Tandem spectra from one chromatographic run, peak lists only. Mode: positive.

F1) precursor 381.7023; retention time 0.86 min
mz,rel. int.
91.0192,6
110.0396,7
119.0185,11
129.0363,5
129.0730,35
136.0473,100
137.0508,11
147.0174,12
156.0510,10
181.0738,12
215.1194,26
239.0971,6
239.1327,15
240.1170,13

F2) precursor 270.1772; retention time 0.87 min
mz,rel. int.
86.0605,4
98.0262,23
110.0301,3
113.0756,5
138.0998,11
141.0746,11
166.0981,14
182.1422,3
183.1263,66
184.1303,5
211.1238,100
212.1269,9
253.1490,4
270.1770,16

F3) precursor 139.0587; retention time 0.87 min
mz,rel. int.
80.0124,7
93.0114,7
94.0303,9
95.0262,11
96.0339,8
107.0279,39
108.0359,89
109.0435,51
110.0498,12
111.0242,7
120.0373,6
121.0457,100
122.0492,5
139.0580,8

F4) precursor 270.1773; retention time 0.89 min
mz,rel. int.
86.0607,5
98.0262,23
110.0292,3
113.0757,6
138.0998,12
141.0745,12
166.0981,14
182.1420,2
183.1264,70
184.1298,6
211.1240,100
212.1274,8
253.1491,5
270.1772,16

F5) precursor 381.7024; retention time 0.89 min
mz,rel. int.
91.0190,6
110.0395,12
119.0186,10
120.0498,5
129.0730,34
136.0474,100
137.0511,9
147.0174,10
156.0509,17
181.0743,10
215.1189,23
239.1322,14
240.1171,16
380.1852,5

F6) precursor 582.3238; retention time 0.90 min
mz,rel. int.
84.0444,8
129.0362,4
129.0730,100
130.0767,8
215.1197,46
216.1223,7
240.0808,5
240.1165,18
343.2237,8
351.1565,8
368.1826,7
465.2397,7
466.2412,3
582.3230,46

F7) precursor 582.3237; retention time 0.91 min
mz,rel. int.
84.0446,9
129.0370,5
129.0731,100
130.0758,8
215.1196,45
216.1229,7
240.0805,5
240.1167,19
241.1201,3
343.2233,7
351.1564,8
368.1847,6
465.2409,6
582.3229,43

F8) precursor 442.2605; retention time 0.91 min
mz,rel. int.
70.0261,24
86.0607,11
130.0208,12
133.0321,13
147.0498,38
169.1091,5
173.1048,21
185.1421,14
213.0669,25
227.0840,11
230.0950,100
231.0974,11
244.1119,77
245.1156,8

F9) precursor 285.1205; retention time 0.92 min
mz,rel. int.
70.0258,4
82.0158,7
83.0238,7
93.0109,4
110.0393,100
111.0426,5
120.0504,39
130.9721,7
148.9857,5
166.0359,9
212.0983,38
257.1239,13
268.0930,8
285.1202,27

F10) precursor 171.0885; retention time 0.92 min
mz,rel. int.
70.0260,5
72.0416,9
86.0609,13
89.0040,4
98.0621,9
113.0045,5
115.0230,100
116.0242,12
130.0367,6
140.0190,4
141.0296,6
142.0378,23
145.0478,4
169.0536,6

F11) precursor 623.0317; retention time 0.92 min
mz,rel. int.
289.9304,6
331.9435,12
351.9500,8
393.9631,20
413.9698,15
415.9646,13
455.9824,19
457.9778,6
475.9896,21
477.9851,36
540.0040,100
541.0062,9
558.0151,34
623.0315,98

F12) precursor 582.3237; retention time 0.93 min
mz,rel. int.
84.0448,9
129.0366,6
129.0730,100
130.0762,7
212.0831,4
215.1193,45
216.1225,6
240.0809,5
240.1170,19
343.2231,8
351.1557,8
368.1835,6
465.2412,6
582.3230,46

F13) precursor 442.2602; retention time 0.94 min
mz,rel. int.
70.0262,21
86.0604,14
130.0206,12
133.0318,12
147.0494,34
169.1101,5
173.1044,16
185.1418,13
213.0668,23
227.0843,8
230.0950,100
231.0972,12
244.1119,68
245.1154,6

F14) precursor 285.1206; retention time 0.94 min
mz,rel. int.
82.0163,7
83.0240,7
93.0103,4
110.0392,100
111.0425,5
120.0503,39
130.0355,5
130.9729,7
166.0364,10
212.0982,38
213.1010,4
257.1233,12
268.0920,8
285.1202,26

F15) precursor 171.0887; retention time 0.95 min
mz,rel. int.
72.0064,4
72.0426,7
86.0608,10
98.0620,13
100.0425,5
113.0023,7
114.0100,5
115.0227,100
116.0252,12
128.0274,7
130.0352,5
134.0318,4
141.0277,7
142.0371,20

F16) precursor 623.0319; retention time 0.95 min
mz,rel. int.
289.9293,6
331.9436,11
351.9511,7
393.9626,22
413.9703,12
415.9654,12
455.9822,18
457.9786,6
475.9893,19
477.9850,36
540.0042,95
541.0057,8
558.0142,29
623.0319,100

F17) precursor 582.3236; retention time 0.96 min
mz,rel. int.
70.0260,3
84.0444,8
129.0366,5
129.0731,100
130.0758,8
215.1194,45
216.1230,7
240.0807,4
240.1166,19
343.2231,7
351.1568,8
368.1834,6
465.2407,7
582.3228,44

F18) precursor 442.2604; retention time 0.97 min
mz,rel. int.
70.0263,17
86.0605,14
130.0208,10
133.0320,14
147.0494,33
173.1049,17
185.1424,11
188.0482,6
213.0674,26
227.0843,9
230.0951,100
231.0980,11
244.1119,62
245.1148,5

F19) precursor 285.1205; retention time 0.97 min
mz,rel. int.
82.0162,7
83.0238,6
93.0103,6
110.0393,100
111.0424,5
120.0503,40
130.0351,5
130.9724,6
166.0364,10
212.0985,40
213.1018,4
257.1232,13
268.0932,8
285.1206,27

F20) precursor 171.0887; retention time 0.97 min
mz,rel. int.
70.0268,7
72.0422,11
86.0605,12
98.0617,24
113.0031,14
115.0226,100
116.0254,15
128.0272,10
130.0358,7
138.0503,8
140.0217,7
141.0288,7
142.0372,21
143.0412,9

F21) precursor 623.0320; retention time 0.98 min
mz,rel. int.
289.9290,7
331.9431,10
351.9502,9
393.9630,20
413.9698,13
415.9662,13
455.9816,20
457.9789,7
475.9892,20
477.9846,39
540.0034,100
541.0065,9
558.0146,31
623.0316,97

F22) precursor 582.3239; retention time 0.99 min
mz,rel. int.
70.0262,3
84.0447,9
129.0367,5
129.0730,100
130.0762,9
215.1195,42
216.1227,6
240.0811,5
240.1167,20
343.2236,7
351.1568,8
368.1830,6
465.2402,7
582.3232,45

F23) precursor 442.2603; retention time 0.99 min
mz,rel. int.
70.0264,19
86.0606,12
130.0205,9
133.0319,13
147.0497,33
173.1043,17
185.1426,13
188.0484,11
213.0672,23
227.0834,9
230.0953,100
231.0977,13
244.1118,60
245.1142,6

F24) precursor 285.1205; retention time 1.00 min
mz,rel. int.
82.0158,6
83.0240,7
93.0094,5
110.0394,100
120.0501,35
130.0359,6
130.9721,5
148.9857,5
166.0364,9
212.0984,39
213.1016,4
257.1228,12
268.0933,6
285.1200,25

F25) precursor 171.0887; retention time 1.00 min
mz,rel. int.
72.0421,21
86.0610,15
89.0041,6
98.0615,25
100.0418,9
113.0026,7
114.0121,8
115.0236,100
116.0266,16
123.0256,7
128.0282,11
140.0231,7
141.0310,7
142.0374,16

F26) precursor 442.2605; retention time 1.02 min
mz,rel. int.
70.0262,24
86.0604,17
130.0208,10
133.0320,11
146.0333,6
147.0497,30
173.1051,15
185.1420,11
188.0485,15
213.0671,25
227.0844,8
230.0954,100
231.0985,12
244.1119,58

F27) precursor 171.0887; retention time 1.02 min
mz,rel. int.
70.0264,14
72.0062,11
72.0421,21
86.0605,25
97.0304,14
98.0629,40
113.0028,13
114.0108,19
114.0599,11
115.0233,100
116.0253,18
123.0254,12
130.0351,14
142.0372,29

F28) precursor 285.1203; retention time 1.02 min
mz,rel. int.
70.0264,5
82.0159,7
83.0235,7
93.0100,5
110.0394,100
111.0424,5
120.0506,38
130.9728,7
166.0365,8
212.0981,38
213.1014,4
257.1226,11
268.0930,7
285.1194,25

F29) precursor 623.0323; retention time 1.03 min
mz,rel. int.
289.9294,7
331.9430,10
351.9491,9
393.9630,23
413.9695,14
415.9663,13
455.9821,20
457.9791,7
475.9890,22
477.9854,39
540.0036,100
541.0062,9
558.0156,32
623.0314,97

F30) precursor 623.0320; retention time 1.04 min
mz,rel. int.
289.9298,7
331.9427,13
351.9497,10
393.9627,23
413.9695,15
415.9660,14
455.9822,20
457.9779,7
475.9894,24
477.9852,39
540.0035,100
541.0065,9
558.0150,32
623.0317,92

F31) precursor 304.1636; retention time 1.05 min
mz,rel. int.
91.0194,8
98.0262,18
110.0393,6
120.0503,19
130.0366,5
172.0880,12
175.0631,15
200.0859,22
217.1140,62
218.1180,5
245.1112,100
246.1141,11
287.1355,6
304.1635,17

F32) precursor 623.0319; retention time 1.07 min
mz,rel. int.
289.9299,8
331.9429,13
351.9510,10
393.9623,25
413.9693,16
415.9650,15
455.9822,21
457.9780,6
475.9891,23
477.9850,41
540.0037,100
541.0071,10
558.0154,34
623.0313,89

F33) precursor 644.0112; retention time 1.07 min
mz,rel. int.
129.0722,13
133.0330,19
171.0890,17
225.1044,21
227.0942,16
244.1136,65
272.1206,18
402.2300,32
403.2301,16
470.2215,17
583.3177,100
584.3206,31
642.3225,22
644.0109,80

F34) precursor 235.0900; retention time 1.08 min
mz,rel. int.
70.0269,3
91.0191,9
103.0213,11
105.0370,3
110.0391,19
113.0024,5
114.0106,7
118.0354,4
119.0419,8
120.0502,100
121.0537,6
144.0527,11
160.0491,4
162.0658,11

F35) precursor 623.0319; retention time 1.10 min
mz,rel. int.
289.9289,7
331.9427,12
351.9500,8
393.9622,24
413.9704,15
415.9657,15
455.9819,20
457.9777,6
475.9890,23
477.9847,37
540.0035,100
541.0051,9
558.0150,31
623.0316,92

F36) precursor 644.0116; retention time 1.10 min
mz,rel. int.
129.0741,13
133.0327,11
171.0898,11
225.1034,9
232.1101,16
244.1152,45
255.0917,12
272.1190,11
402.2290,22
566.2983,16
583.3171,100
584.3213,22
642.3215,11
644.0095,49

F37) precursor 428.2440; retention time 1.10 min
mz,rel. int.
70.0259,11
86.0605,9
129.0733,6
130.0208,15
147.0494,50
148.0521,4
157.1076,14
169.0716,2
185.1050,3
197.1071,2
211.0880,5
227.0837,14
244.1117,100
245.1149,12

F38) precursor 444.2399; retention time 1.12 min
mz,rel. int.
70.0263,30
86.0607,20
130.0208,18
133.0317,13
147.0495,56
148.0528,4
173.1046,28
185.1423,12
213.0670,25
227.0839,15
230.0951,97
231.0979,10
244.1119,100
245.1148,13

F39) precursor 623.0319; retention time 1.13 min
mz,rel. int.
289.9291,6
331.9426,11
351.9492,8
393.9623,22
413.9705,14
415.9655,13
455.9820,17
457.9779,6
475.9890,20
477.9845,36
540.0040,99
541.0056,9
558.0142,32
623.0313,100

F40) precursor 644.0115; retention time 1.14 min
mz,rel. int.
171.0885,14
225.1043,10
229.1344,13
244.1137,29
255.0936,14
261.1075,11
272.1200,15
402.2287,29
470.2324,10
566.2914,16
583.3185,100
584.3260,22
642.3141,10
644.0102,32

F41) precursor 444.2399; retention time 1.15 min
mz,rel. int.
70.0263,24
86.0605,15
130.0207,18
133.0324,9
147.0496,62
148.0524,4
173.1046,28
185.1426,8
213.0674,19
227.0836,15
230.0951,66
231.0984,6
244.1118,100
245.1147,12

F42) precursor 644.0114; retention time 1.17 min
mz,rel. int.
133.0327,10
225.1016,8
229.1362,14
244.1206,21
255.0929,12
270.1675,10
272.1191,14
402.2258,15
470.2303,11
566.2900,15
583.3190,100
584.3221,25
642.3199,13
644.0108,42

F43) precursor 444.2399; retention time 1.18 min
mz,rel. int.
70.0262,19
86.0604,12
130.0210,18
133.0325,6
147.0497,54
148.0526,4
169.1089,5
173.1047,29
185.1423,7
213.0673,10
227.0840,15
230.0950,37
244.1120,100
245.1147,13

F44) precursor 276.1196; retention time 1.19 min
mz,rel. int.
84.0084,10
91.0196,5
103.0211,4
120.0504,100
121.0539,7
130.0363,2
175.0622,5
186.0690,12
186.1053,2
203.0962,2
231.0940,17
232.0972,2
259.0917,3
259.1288,3

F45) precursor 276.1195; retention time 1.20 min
mz,rel. int.
84.0082,13
84.0449,2
91.0190,5
103.0212,5
120.0503,100
121.0535,8
130.0366,2
175.0632,5
186.0695,11
203.0978,2
231.0944,15
232.0979,2
259.0899,3
259.1271,4

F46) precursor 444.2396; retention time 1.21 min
mz,rel. int.
70.0261,16
86.0608,8
129.0732,3
130.0209,17
147.0497,55
148.0515,4
169.1092,8
173.1045,29
197.1078,4
213.0676,4
227.0841,14
230.0948,15
244.1118,100
245.1149,14

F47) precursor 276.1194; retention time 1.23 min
mz,rel. int.
84.0083,12
91.0193,4
103.0215,3
120.0504,100
121.0538,7
130.0362,2
175.0634,3
186.0687,13
187.0723,2
203.0967,3
231.0945,17
232.0979,2
259.0916,2
259.1286,2

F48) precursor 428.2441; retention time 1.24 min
mz,rel. int.
70.0260,12
86.0606,8
110.0397,2
129.0723,4
130.0206,15
147.0494,52
148.0533,5
157.1078,15
158.1115,2
183.1254,2
227.0840,13
244.1119,100
245.1144,11
246.1159,2

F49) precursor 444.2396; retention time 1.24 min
mz,rel. int.
70.0264,15
86.0608,7
110.0393,4
129.0728,8
130.0206,16
147.0494,55
169.1097,12
173.1047,26
197.1071,7
227.0836,18
230.0952,9
244.1119,100
245.1134,11
263.0911,5

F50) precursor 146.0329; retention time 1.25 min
mz,rel. int.
77.0013,4
91.0192,13
94.0300,1
95.0153,1
104.0162,7
105.0105,1
112.9980,2
117.0264,11
118.0339,8
128.0201,7
129.0214,1
143.0458,1
144.0549,1
146.0331,100

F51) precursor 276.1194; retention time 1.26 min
mz,rel. int.
84.0082,13
84.0442,1
91.0194,3
103.0215,5
120.0503,100
121.0535,6
130.0357,2
175.0639,2
186.0690,13
187.0713,1
203.0965,2
231.0944,17
232.0983,1
259.0913,3

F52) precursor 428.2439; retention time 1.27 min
mz,rel. int.
70.0262,12
84.0448,2
86.0603,9
110.0383,2
115.0562,2
129.0734,5
130.0209,17
147.0494,53
148.0534,4
157.1076,14
198.1017,2
227.0842,11
244.1121,100
245.1144,11

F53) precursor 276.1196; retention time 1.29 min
mz,rel. int.
84.0079,12
91.0194,1
103.0211,5
110.0392,1
120.0503,100
121.0533,7
130.0355,2
175.0632,2
186.0684,11
187.0723,1
203.0966,2
231.0945,15
232.0964,2
259.0903,3

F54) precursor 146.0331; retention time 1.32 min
mz,rel. int.
77.0012,5
91.0192,18
92.0209,1
94.0302,2
95.0138,2
104.0164,7
105.0137,2
111.9897,2
112.9975,3
117.0261,12
118.0342,11
128.0203,10
143.0442,1
146.0332,100

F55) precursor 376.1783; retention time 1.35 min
mz,rel. int.
70.0264,34
86.0601,7
110.0392,7
116.0394,38
120.0505,6
129.0730,15
136.0476,100
137.0504,7
143.0911,5
171.0889,5
233.1098,92
234.1117,14
261.1066,9
279.1194,16

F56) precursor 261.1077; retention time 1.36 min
mz,rel. int.
70.0266,15
91.0192,17
107.0168,100
108.0203,6
113.0397,16
119.0184,11
120.0504,18
136.0474,59
147.0176,7
154.0476,38
155.0553,25
175.0632,7
188.0851,9
261.1067,8

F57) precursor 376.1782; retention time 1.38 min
mz,rel. int.
70.0263,36
72.0425,4
86.0600,7
116.0396,38
119.0176,4
120.0501,5
129.0734,12
136.0471,100
137.0509,9
143.0913,5
233.1104,90
234.1137,12
261.1067,9
279.1182,14

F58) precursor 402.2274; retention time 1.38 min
mz,rel. int.
72.0428,29
86.0603,40
87.0196,8
110.0389,9
120.0495,9
129.0727,45
133.0320,100
134.0338,7
143.0903,18
157.0717,15
171.0886,53
172.0932,8
215.0816,7
232.1105,9

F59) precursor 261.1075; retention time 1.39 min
mz,rel. int.
70.0261,15
91.0190,16
107.0167,100
113.0395,16
119.0186,10
120.0502,18
136.0474,61
147.0172,9
154.0477,36
155.0550,26
175.0629,7
188.0844,10
197.1070,6
261.1075,10

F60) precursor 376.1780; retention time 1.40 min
mz,rel. int.
70.0263,30
86.0604,7
110.0389,5
116.0392,35
120.0507,7
129.0727,12
136.0474,100
137.0510,8
171.0883,4
233.1101,81
234.1129,9
235.1249,4
261.1077,10
279.1195,17

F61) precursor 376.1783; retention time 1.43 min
mz,rel. int.
70.0262,29
86.0606,8
116.0392,29
119.0188,5
120.0500,7
129.0732,13
136.0472,100
137.0499,7
171.0890,5
233.1104,70
234.1125,9
235.1245,6
261.1055,6
279.1195,13

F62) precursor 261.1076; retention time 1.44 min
mz,rel. int.
70.0263,13
91.0190,14
98.0262,8
107.0167,100
108.0204,8
113.0395,16
119.0185,12
120.0506,18
136.0476,68
147.0172,8
154.0479,36
155.0551,25
188.0847,9
261.1074,9

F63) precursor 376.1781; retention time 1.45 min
mz,rel. int.
70.0263,17
86.0601,7
116.0396,32
120.0505,4
129.0732,11
136.0475,74
137.0500,6
171.0882,6
233.1102,100
234.1129,13
235.1250,15
261.1071,20
279.1197,18
283.0901,4

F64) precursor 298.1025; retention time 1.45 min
mz,rel. int.
70.0267,49
84.0443,71
86.0608,71
110.0397,39
120.0505,70
129.0728,57
130.0570,26
136.0340,100
137.0500,17
147.0865,24
164.0674,53
205.0785,17
244.1490,25
298.1044,28

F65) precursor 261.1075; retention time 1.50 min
mz,rel. int.
70.0263,14
91.0192,10
98.0263,13
107.0167,100
113.0396,15
119.0187,15
120.0504,7
136.0475,77
147.0171,7
153.0396,6
154.0476,39
155.0553,24
188.0845,8
261.1076,8

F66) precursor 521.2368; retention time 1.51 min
mz,rel. int.
70.0261,2
107.0167,4
136.0474,16
137.0507,2
147.0171,1
154.0476,2
155.0554,6
197.1070,2
233.1104,5
245.0745,1
261.1075,100
262.1107,21
263.1137,2
341.2061,2

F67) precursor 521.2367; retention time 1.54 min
mz,rel. int.
70.0262,2
107.0166,4
136.0473,16
137.0511,2
147.0170,2
154.0472,2
155.0553,7
197.1071,2
233.1099,5
244.1477,1
261.1074,100
262.1105,19
263.1128,2
341.2070,1

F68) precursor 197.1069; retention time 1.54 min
mz,rel. int.
70.0265,42
72.0432,12
98.0261,16
100.0419,16
107.0168,25
124.0826,41
136.0475,8
137.0429,7
141.1091,11
153.0388,24
154.0478,100
155.0528,9
169.1084,34
197.1077,43

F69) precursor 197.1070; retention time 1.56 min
mz,rel. int.
70.0260,36
72.0423,14
98.0267,9
100.0423,14
107.0166,11
124.0821,42
137.0425,6
141.1104,10
153.0400,16
154.0477,100
155.0528,9
169.1094,28
180.0802,6
197.1071,38

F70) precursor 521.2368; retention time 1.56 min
mz,rel. int.
70.0261,3
107.0167,4
136.0474,16
137.0512,2
147.0175,1
154.0473,1
155.0555,7
197.1075,2
233.1103,5
244.1491,1
261.1074,100
262.1108,19
263.1126,2
341.2070,2

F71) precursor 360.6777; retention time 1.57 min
mz,rel. int.
70.0263,13
84.0449,22
86.0607,18
110.0394,100
116.0398,59
129.0730,85
156.0509,21
166.0355,14
176.0948,20
226.1001,21
235.1012,16
251.1336,22
289.1439,16
335.0807,23

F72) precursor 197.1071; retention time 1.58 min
mz,rel. int.
70.0262,42
72.0429,12
98.0262,10
100.0421,16
107.0168,8
111.9958,7
124.0824,40
141.1115,9
152.0806,8
153.0397,19
154.0477,100
155.0530,6
169.1093,26
197.1072,43

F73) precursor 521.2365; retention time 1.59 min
mz,rel. int.
70.0261,3
107.0166,4
136.0476,17
137.0509,2
147.0170,1
154.0474,2
155.0557,7
197.1078,2
233.1101,5
244.1481,1
261.1075,100
262.1108,20
263.1137,2
341.2078,2

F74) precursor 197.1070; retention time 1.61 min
mz,rel. int.
70.0263,41
72.0420,12
98.0259,11
100.0420,13
124.0821,39
137.0431,5
141.1112,14
152.0808,6
153.0393,15
154.0475,100
155.0517,6
169.1091,28
180.0783,6
197.1071,39

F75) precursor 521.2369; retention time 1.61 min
mz,rel. int.
70.0262,3
107.0169,4
136.0474,16
137.0512,1
147.0177,1
154.0478,2
155.0557,7
197.1067,2
233.1105,6
261.1075,100
262.1107,19
263.1130,2
341.2076,2

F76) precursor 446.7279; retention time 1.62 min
mz,rel. int.
70.0262,7
84.0449,8
129.0730,11
130.0207,8
147.0497,31
166.0289,7
173.1049,19
199.0871,6
227.0843,9
244.1121,100
244.1476,18
245.1141,13
261.1072,10
263.0903,31

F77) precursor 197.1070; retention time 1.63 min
mz,rel. int.
70.0262,49
72.0421,15
98.0260,16
100.0420,13
124.0821,43
137.0430,6
141.1107,13
152.0807,6
153.0396,19
154.0476,100
155.0527,6
169.1091,24
180.0791,6
197.1069,37

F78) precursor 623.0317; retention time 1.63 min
mz,rel. int.
331.9428,11
351.9495,9
360.6771,6
393.9633,21
413.9696,13
415.9652,14
455.9823,19
457.9779,6
475.9886,20
477.9852,38
540.0037,98
541.0060,9
558.0155,31
623.0321,100

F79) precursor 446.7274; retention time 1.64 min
mz,rel. int.
70.0261,8
84.0441,8
129.0735,8
130.0210,6
147.0498,30
166.0289,10
173.1051,19
199.0869,7
227.0844,9
244.1122,100
244.1483,16
245.1142,14
261.1080,8
263.0904,27

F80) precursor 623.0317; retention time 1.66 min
mz,rel. int.
289.9294,8
331.9428,13
351.9503,9
393.9633,24
413.9700,15
415.9661,14
455.9830,19
457.9781,6
475.9891,22
477.9849,40
540.0037,100
541.0065,10
558.0147,34
623.0319,90

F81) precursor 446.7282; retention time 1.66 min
mz,rel. int.
70.0260,10
84.0444,7
129.0733,9
130.0204,7
147.0498,34
166.0283,7
173.1046,19
199.0865,5
227.0832,9
244.1118,100
244.1492,13
245.1137,12
261.1073,7
263.0901,25

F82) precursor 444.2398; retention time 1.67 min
mz,rel. int.
70.0260,15
84.0447,15
120.0506,10
129.0733,15
130.0204,22
147.0492,57
166.0288,8
173.1042,28
197.1070,10
227.0842,10
244.1116,100
244.1474,17
245.1128,15
263.0902,14

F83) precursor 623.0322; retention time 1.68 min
mz,rel. int.
289.9296,7
331.9427,14
351.9500,11
393.9625,24
413.9701,15
415.9665,14
455.9820,21
457.9803,7
475.9893,23
477.9851,37
540.0035,100
541.0049,10
558.0146,33
623.0314,96

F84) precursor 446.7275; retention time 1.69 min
mz,rel. int.
70.0264,8
84.0448,6
129.0733,9
130.0205,7
147.0497,31
166.0285,6
173.1046,20
197.1071,6
199.0869,6
227.0835,10
244.1120,100
244.1479,12
245.1140,14
263.0900,28

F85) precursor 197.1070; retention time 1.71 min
mz,rel. int.
70.0263,46
72.0425,16
98.0260,26
100.0424,11
111.9951,5
124.0823,49
126.0488,5
137.0429,6
141.1109,14
153.0399,18
154.0477,100
155.0521,7
169.1091,30
197.1072,36

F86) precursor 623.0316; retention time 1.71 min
mz,rel. int.
331.9423,11
351.9500,8
360.6780,7
393.9623,23
413.9697,13
415.9659,14
455.9816,18
457.9788,6
475.9897,21
477.9846,37
540.0034,100
541.0054,9
558.0150,32
623.0317,93

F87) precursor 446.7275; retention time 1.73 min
mz,rel. int.
84.0444,10
129.0731,8
130.0211,8
147.0495,31
166.0287,7
173.1043,17
197.1068,8
199.0879,7
227.0841,9
244.1116,100
244.1485,15
245.1141,13
261.1082,7
263.0906,27

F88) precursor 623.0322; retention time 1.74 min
mz,rel. int.
289.9293,9
331.9424,13
351.9495,10
360.6792,8
393.9622,22
413.9697,16
415.9655,16
455.9825,20
475.9892,23
477.9847,42
540.0037,100
541.0053,9
558.0148,34
623.0319,96

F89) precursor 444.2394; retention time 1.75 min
mz,rel. int.
70.0261,22
84.0445,24
129.0734,18
130.0208,20
147.0497,66
166.0272,13
173.1042,31
197.1078,21
227.0846,16
244.1116,100
244.1482,19
245.1139,16
261.1087,14
263.0895,19

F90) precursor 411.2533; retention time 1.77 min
mz,rel. int.
70.0257,13
72.0427,4
110.0394,8
116.0396,22
120.0505,6
136.0480,6
156.0514,8
171.1252,11
183.1261,5
197.1064,4
211.1231,3
213.1035,100
214.1063,10
219.0900,7

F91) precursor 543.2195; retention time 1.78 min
mz,rel. int.
120.0500,8
244.1112,4
251.0989,3
261.1067,5
268.1265,7
280.0814,5
283.0909,100
284.0938,19
299.0583,3
317.0691,4
335.0800,9
433.2137,5
458.2458,3
530.2323,8

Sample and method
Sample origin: Roseomonas sp.
MS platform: impact HD
Extract: SPE HLB, 100% MeOH elution
Medium: TSB
Material: culture extract of skin isolate
Setting: human skin isolate
Data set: Human Skin Microbiome Isolates
